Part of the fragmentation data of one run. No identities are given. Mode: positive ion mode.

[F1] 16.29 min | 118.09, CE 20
strong (>30%): 118.09

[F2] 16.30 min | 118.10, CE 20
strong (>30%): 118.09

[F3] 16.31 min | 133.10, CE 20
strong (>30%): 70.07
medium (5-30%): 116.07

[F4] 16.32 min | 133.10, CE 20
strong (>30%): 70.07
medium (5-30%): 85.09 116.08

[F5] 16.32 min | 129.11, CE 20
strong (>30%): 84.08
weak (<5%): 85.09

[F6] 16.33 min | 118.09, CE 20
strong (>30%): 118.09

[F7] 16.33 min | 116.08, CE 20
strong (>30%): 70.07

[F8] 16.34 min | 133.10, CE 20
strong (>30%): 70.07
medium (5-30%): 116.08

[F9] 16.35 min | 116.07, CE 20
strong (>30%): 70.07

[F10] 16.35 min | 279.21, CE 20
strong (>30%): 116.08 133.10
medium (5-30%): 70.07 98.98 115.09 130.09 147.12

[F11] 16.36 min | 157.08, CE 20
strong (>30%): 98.98 110.08
medium (5-30%): 83.06

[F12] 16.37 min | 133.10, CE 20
strong (>30%): 70.07
medium (5-30%): 116.08

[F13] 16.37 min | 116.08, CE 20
strong (>30%): 70.07

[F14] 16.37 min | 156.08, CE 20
strong (>30%): 98.98 110.08

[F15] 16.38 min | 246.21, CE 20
strong (>30%): 246.21
medium (5-30%): 88.08

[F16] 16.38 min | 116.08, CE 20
strong (>30%): 70.07

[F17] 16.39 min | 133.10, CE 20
strong (>30%): 70.07
medium (5-30%): 116.08
weak (<5%): 71.07

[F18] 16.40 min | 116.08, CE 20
strong (>30%): 70.07

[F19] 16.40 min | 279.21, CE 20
strong (>30%): 116.08 133.10 147.12
medium (5-30%): 70.07 84.08 98.98 115.09 130.09

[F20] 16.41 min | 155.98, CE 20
strong (>30%): 98.98 110.08

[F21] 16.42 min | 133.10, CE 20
strong (>30%): 70.07
medium (5-30%): 116.08
weak (<5%): 71.07

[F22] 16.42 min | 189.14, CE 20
strong (>30%): 84.08

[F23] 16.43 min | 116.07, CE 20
strong (>30%): 70.07

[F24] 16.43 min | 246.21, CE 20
strong (>30%): 133.10 246.21

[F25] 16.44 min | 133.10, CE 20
strong (>30%): 70.07
medium (5-30%): 71.07 116.08
weak (<5%): 115.09

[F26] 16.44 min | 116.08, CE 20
strong (>30%): 70.07
medium (5-30%): 116.08

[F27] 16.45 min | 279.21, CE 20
strong (>30%): 116.08 133.10
medium (5-30%): 70.07 84.09 98.98 115.09 130.09 134.11 147.12

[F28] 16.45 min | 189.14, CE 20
strong (>30%): 84.08 130.09 144.12 189.14

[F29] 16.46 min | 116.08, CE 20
strong (>30%): 70.07
medium (5-30%): 116.08

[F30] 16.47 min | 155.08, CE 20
strong (>30%): 110.08

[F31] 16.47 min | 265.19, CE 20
strong (>30%): 116.08 133.10
medium (5-30%): 70.07 115.09 118.09 134.10

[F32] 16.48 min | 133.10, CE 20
strong (>30%): 70.07
medium (5-30%): 71.07 116.08

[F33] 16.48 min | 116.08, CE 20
strong (>30%): 70.07
medium (5-30%): 116.08

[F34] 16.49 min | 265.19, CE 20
strong (>30%): 116.08 133.10
medium (5-30%): 70.07 115.09

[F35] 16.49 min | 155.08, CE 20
strong (>30%): 110.08

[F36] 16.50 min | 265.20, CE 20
strong (>30%): 116.08 133.10
medium (5-30%): 70.07 115.09
weak (<5%): 134.11

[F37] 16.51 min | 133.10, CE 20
strong (>30%): 70.07
medium (5-30%): 116.08
weak (<5%): 71.07 115.09

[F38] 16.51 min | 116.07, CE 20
strong (>30%): 70.07
medium (5-30%): 116.08

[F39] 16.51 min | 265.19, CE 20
strong (>30%): 116.08 133.10
medium (5-30%): 70.07 115.09 134.11
weak (<5%): 117.08

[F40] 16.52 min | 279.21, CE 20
strong (>30%): 116.08 133.10 147.12
medium (5-30%): 70.07 98.98 115.09 130.09

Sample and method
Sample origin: Homo sapiens
MS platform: Bruker Impact II QqTOF
Method: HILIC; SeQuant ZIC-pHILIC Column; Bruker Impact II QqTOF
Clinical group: compensated NAFLD-related cirrhosis
Material: serum
Sample: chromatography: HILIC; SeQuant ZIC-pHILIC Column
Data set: Cirrhosis-related metabolomics study
